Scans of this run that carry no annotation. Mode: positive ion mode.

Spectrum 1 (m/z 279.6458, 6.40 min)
ms2 = {
    86.102: 10,
    104.112: 29,
    112.995: 15,
    125.004: 17,
    131.005: 13,
    136.934: 8,
    149.015: 18,
    154.942: 9,
    184.075: 100,
    190.964: 20,
    198.969: 14,
    216.980: 33,
    228.978: 20,
    246.991: 9
}

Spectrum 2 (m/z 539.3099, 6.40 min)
ms2 = {
    104.114: 33,
    146.986: 7,
    337.274: 5,
    483.250: 100,
    484.256: 7,
    502.329: 5
}

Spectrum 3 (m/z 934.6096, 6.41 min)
ms2 = {
    104.111: 35,
    123.121: 5,
    483.247: 23,
    503.003: 6,
    520.306: 7,
    542.226: 4,
    542.322: 100,
    543.320: 36,
    544.323: 6,
    798.502: 4
}

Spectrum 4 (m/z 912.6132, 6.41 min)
ms2 = {
    104.110: 33,
    184.074: 25,
    439.245: 6,
    463.267: 4,
    483.248: 6,
    502.333: 7,
    520.340: 100,
    521.353: 23,
    542.317: 37,
    543.327: 12
}

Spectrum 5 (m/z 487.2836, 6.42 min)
ms2 = {
    104.113: 5,
    117.072: 5,
    173.134: 5,
    184.073: 7,
    198.978: 9,
    213.163: 5,
    228.978: 5,
    259.089: 5,
    393.167: 6,
    411.190: 5,
    473.183: 6,
    484.310: 5,
    485.303: 5,
    487.285: 100
}

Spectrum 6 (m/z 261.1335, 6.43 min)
ms2 = {
    107.092: 7,
    131.089: 10,
    136.933: 7,
    149.010: 8,
    154.021: 7,
    159.071: 8,
    190.966: 35,
    192.961: 7,
    203.044: 24,
    230.028: 14,
    245.051: 100,
    246.046: 10,
    246.993: 7,
    254.961: 23
}

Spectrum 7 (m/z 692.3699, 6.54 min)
ms2 = {
    98.990: 6,
    167.997: 6,
    195.141: 7,
    198.975: 10,
    219.151: 7,
    357.278: 8,
    361.198: 6,
    412.324: 7,
    432.184: 7,
    441.171: 6,
    553.262: 9,
    689.429: 9,
    690.399: 6,
    692.375: 100
}

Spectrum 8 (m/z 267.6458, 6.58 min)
ms2 = {
    86.100: 11,
    104.112: 41,
    112.993: 11,
    125.003: 10,
    131.001: 16,
    136.935: 10,
    139.034: 13,
    149.015: 30,
    184.074: 100,
    190.963: 31,
    198.969: 22,
    216.978: 48,
    228.978: 19,
    246.995: 12
}

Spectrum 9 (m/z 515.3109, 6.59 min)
ms2 = {
    104.111: 46,
    146.985: 6,
    313.274: 7,
    459.246: 100,
    460.250: 6,
    478.326: 6
}

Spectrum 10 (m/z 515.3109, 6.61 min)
ms2 = {
    104.111: 61,
    146.985: 10,
    313.270: 9,
    459.244: 100,
    460.248: 8,
    513.301: 34,
    515.316: 10
}

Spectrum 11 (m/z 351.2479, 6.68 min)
ms2 = {
    77.044: 6,
    119.083: 5,
    133.101: 6,
    149.064: 6,
    152.036: 5,
    172.066: 5,
    177.163: 6,
    190.062: 7,
    193.088: 10,
    196.927: 5,
    204.981: 5,
    259.091: 5,
    282.046: 6,
    351.247: 100
}

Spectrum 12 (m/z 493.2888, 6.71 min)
ms2 = {
    81.078: 4,
    98.988: 23,
    104.111: 17,
    107.086: 5,
    125.001: 5,
    155.013: 42,
    184.074: 100,
    313.276: 4
}

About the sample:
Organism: Mus musculus
Acquired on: maXis 4G
This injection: material: feces; time: time point 3; treatment: glycocholic acid gavage; extract: methanol-water (7:3)
Dataset: Bile acids gavage experiment
Tags: bile acids, mice
